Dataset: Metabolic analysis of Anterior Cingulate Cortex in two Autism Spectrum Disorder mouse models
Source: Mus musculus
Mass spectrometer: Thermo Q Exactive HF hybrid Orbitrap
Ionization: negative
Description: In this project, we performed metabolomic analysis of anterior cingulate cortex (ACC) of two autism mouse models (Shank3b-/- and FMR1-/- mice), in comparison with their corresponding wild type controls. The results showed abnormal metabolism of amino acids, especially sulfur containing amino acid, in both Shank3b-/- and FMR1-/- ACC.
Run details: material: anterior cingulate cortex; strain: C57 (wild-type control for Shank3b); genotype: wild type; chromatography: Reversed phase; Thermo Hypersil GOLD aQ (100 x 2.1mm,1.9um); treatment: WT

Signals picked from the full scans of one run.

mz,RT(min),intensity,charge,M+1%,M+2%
115.8980,6.57,1.2e5,-,-,-
115.9230,6.59,1.5e5,-,-,-
115.9440,6.59,1.3e5,-,-,-
236.0425,6.60,2.1e5,-,-,-
235.0442,6.60,1.2e5,-,-,-
235.9099,6.61,2.3e5,-,-,-
403.1794,6.61,1.8e5,2,49,-
116.9064,6.61,1.8e5,-,-,-
234.9124,6.61,1.4e5,-,-,-
115.8989,6.61,1.2e5,-,-,-
236.0356,6.62,1.6e5,-,-,-
100.9340,6.62,4.5e5,-,-,-
112.0520,6.63,4.4e5,-,-,-
116.9516,6.64,1.7e5,-,-,-
115.9437,6.64,1.2e5,-,-,-
100.9340,6.67,4.9e5,-,-,-
234.9089,6.67,1.3e5,-,-,-
116.9525,6.68,1.6e5,-,-,-
236.0422,6.69,1.9e5,-,-,-
160.9392,6.69,1.9e5,-,-,-
116.9070,6.69,1.5e5,-,-,-
115.8994,6.69,1.1e5,-,-,-
260.1872,6.70,1.2e5,-,-,-
236.0377,6.71,2.3e5,-,-,-
116.9510,6.71,1.7e5,-,-,-
115.9427,6.71,1.1e5,-,-,-
121.0299,6.73,6.8e5,-,-,-
235.9075,6.73,2.3e5,-,-,-
116.9057,6.73,1.7e5,-,-,-
115.8982,6.73,1.2e5,-,-,-
235.9106,6.77,2.2e5,-,-,-
171.0127,6.78,2.3e5,-,-,-
235.0413,6.78,1.4e5,-,-,-
236.0403,6.78,2.3e5,-,-,-
115.9435,6.78,1.3e5,-,-,-
116.9312,6.79,2.0e5,-,-,-
116.9528,6.81,1.5e5,-,-,-
235.0444,6.81,1.1e5,-,-,-
115.9447,6.81,1.1e5,-,-,-
121.0299,6.81,7.0e5,-,-,-
116.9514,6.83,1.7e5,-,-,-
826.2699,6.83,1.3e5,2,59,-
692.3395,6.84,1.1e5,1,38,-
115.9232,6.88,1.3e5,-,-,-
234.9110,6.89,1.4e5,-,-,-
116.9518,6.90,1.8e5,-,-,-
115.9440,6.90,1.3e5,-,-,-
235.9055,6.91,1.9e5,-,-,-
234.9082,6.91,1.2e5,-,-,-
134.0477,6.94,2.4e5,-,-,-
248.0795,6.94,1.3e5,-,-,-
235.9107,6.94,2.2e5,-,-,-
234.9133,6.94,1.3e5,-,-,-
160.9392,6.95,1.9e5,-,-,-
116.9329,6.95,1.5e5,-,-,-
115.9239,6.95,1.3e5,-,-,-
399.2370,6.96,2.2e5,1,18,-
235.9058,6.96,1.9e5,-,-,-
236.0366,6.96,1.7e5,-,-,-
116.9050,6.96,1.4e5,-,-,-
234.9084,6.96,1.1e5,-,-,-
234.9890,6.97,1.1e5,-,-,-
115.9443,6.98,1.4e5,-,-,-
235.0442,6.98,1.1e5,-,-,-
121.0299,6.99,6.7e5,-,-,-
129.0562,6.99,6.1e5,-,-,-
273.1576,6.99,1.1e5,-,-,-
115.8991,7.00,1.4e5,-,-,-
116.9520,7.02,1.7e5,-,-,-
115.9433,7.02,1.3e5,-,-,-
235.0403,7.02,1.3e5,-,-,-
235.9045,7.02,1.1e5,-,-,-
235.9119,7.03,1.7e5,-,-,-
116.9072,7.03,1.3e5,-,-,-
115.8996,7.03,1.1e5,-,-,-
234.9144,7.03,1.1e5,-,-,-
235.9086,7.04,2.2e5,-,-,-
234.9114,7.04,1.3e5,-,-,-
236.0360,7.08,1.6e5,-,-,-
235.9630,7.08,1.2e5,-,-,-
235.9690,7.08,3.3e5,-,-,-
116.9525,7.09,1.6e5,-,-,-
115.9444,7.09,1.3e5,-,-,-
235.0435,7.09,1.3e5,-,-,-
784.1524,7.10,9.2e5,1,33,9
159.1031,7.10,3.0e5,-,-,-
391.5722,7.10,1.9e5,2,39,-
201.1137,7.15,1.9e5,-,-,-
121.0299,7.15,6.7e5,-,-,-
160.9392,7.15,1.9e5,-,-,-
115.9230,7.15,1.4e5,-,-,-
116.9511,7.16,1.6e5,-,-,-
236.0394,7.16,2.2e5,-,-,-
115.9442,7.16,1.4e5,-,-,-
235.0411,7.16,1.3e5,-,-,-
236.0426,7.17,1.7e5,-,-,-
235.9055,7.18,1.7e5,-,-,-
236.0362,7.19,1.7e5,-,-,-
234.9901,7.19,1.1e5,-,-,-
235.0384,7.19,1.1e5,-,-,-
235.9120,7.20,1.6e5,-,-,-
236.0423,7.22,1.8e5,-,-,-
235.0441,7.22,1.1e5,-,-,-
116.9069,7.22,1.6e5,-,-,-
115.8993,7.22,1.4e5,-,-,-
115.9442,7.23,1.4e5,-,-,-
235.9882,7.24,1.6e5,-,-,-
235.9066,7.24,2.0e5,-,-,-
234.9091,7.24,1.2e5,-,-,-
236.0425,7.29,2.0e5,-,-,-
116.9529,7.29,1.4e5,-,-,-
115.9447,7.29,1.3e5,-,-,-
235.0445,7.29,1.1e5,-,-,-
323.0894,7.29,2.1e5,1,17,-
116.9220,7.30,1.1e6,-,-,-
116.9319,7.30,1.7e5,-,-,-
115.9242,7.30,1.6e5,-,-,-
100.9340,7.31,6.2e5,-,-,-
160.9392,7.32,1.8e5,-,-,-
115.9432,7.33,1.5e5,-,-,-
235.0402,7.33,1.3e5,-,-,-
116.9514,7.34,1.7e5,-,-,-
236.0386,7.34,2.2e5,-,-,-
235.9122,7.35,1.5e5,-,-,-
235.9054,7.36,1.8e5,-,-,-
236.0432,7.36,1.6e5,-,-,-
235.9084,7.37,2.1e5,-,-,-
116.9056,7.37,1.7e5,-,-,-
115.8981,7.37,1.5e5,-,-,-
135.0457,7.39,2.6e5,1,13,-
234.9109,7.40,1.3e5,-,-,-
116.9317,7.42,1.9e5,-,-,-
115.9238,7.42,1.8e5,-,-,-
116.9526,7.42,1.4e5,-,-,-
235.0439,7.42,1.1e5,-,-,-
116.9055,7.46,1.6e5,-,-,-
115.8980,7.46,1.5e5,-,-,-
1141.2586,7.46,1.2e5,2,115,-
1141.5098,7.47,1.5e5,1,18,-
236.0405,7.49,2.1e5,-,-,-
455.0986,7.50,1.1e5,-,-,-
235.0384,7.50,1.1e5,-,-,-
235.0417,7.50,1.3e5,-,-,-
235.9051,7.50,1.3e5,-,-,-
115.9442,7.53,1.5e5,-,-,-
116.9522,7.54,1.6e5,-,-,-
116.9067,7.55,1.5e5,-,-,-
115.8993,7.55,1.5e5,-,-,-
236.0431,7.57,1.7e5,-,-,-
115.8979,7.59,1.6e5,-,-,-
116.9055,7.59,1.6e5,-,-,-
236.0385,7.60,2.1e5,-,-,-
116.9512,7.60,1.6e5,-,-,-
115.9431,7.61,1.6e5,-,-,-
862.7821,7.62,1.3e5,1,18,-
234.9142,7.62,1.1e5,-,-,-
235.9118,7.62,1.8e5,-,-,-
862.2807,7.63,1.6e5,1,41,-
235.9058,7.63,1.5e5,-,-,-
202.1089,7.64,3.8e5,1,11,-
116.9056,7.65,1.5e5,-,-,-
234.9117,7.65,1.2e5,-,-,-
183.0052,7.66,3.7e5,1,8,-
235.0404,7.66,1.3e5,-,-,-
115.8994,7.68,1.4e5,-,-,-
116.9069,7.68,1.3e5,-,-,-
236.0364,7.68,1.6e5,-,-,-
115.8981,7.68,1.5e5,-,-,-
235.0383,7.68,1.1e5,-,-,-
236.0421,7.70,2.0e5,-,-,-
115.9442,7.71,1.6e5,-,-,-
116.9523,7.71,1.5e5,-,-,-
235.9057,7.72,1.6e5,-,-,-
235.0412,7.72,1.3e5,-,-,-
234.9084,7.72,1.0e5,-,-,-
160.9392,7.72,1.8e5,1,12,-
115.9230,7.72,1.7e5,-,-,-
116.9309,7.72,1.6e5,-,-,-
1184.5369,7.74,2.2e5,-,-,-
236.0357,7.74,1.3e5,-,-,-
234.9121,7.74,1.3e5,-,-,-
1183.5346,7.75,1.2e5,-,-,-
1184.0360,7.75,3.5e5,-,-,-
115.8994,7.75,1.5e5,-,-,-
116.9069,7.75,1.4e5,-,-,-
236.0419,7.76,2.0e5,-,-,-
116.9322,7.76,1.6e5,-,-,-
1183.7855,7.77,2.3e5,2,113,-
235.9095,7.77,2.1e5,-,-,-
115.8981,7.77,1.6e5,1,11,-
235.0435,7.79,1.2e5,-,-,-
235.9060,7.80,1.7e5,-,-,-
115.9430,7.81,1.6e5,-,-,-
116.9511,7.81,1.6e5,-,-,-
101.0612,7.82,6.9e5,-,-,-
115.8995,7.82,1.3e5,-,-,-
116.9071,7.82,1.2e5,-,-,-
235.9880,7.83,1.6e5,-,-,-
116.9057,7.84,1.5e5,-,-,-
234.9107,7.84,1.2e5,-,-,-
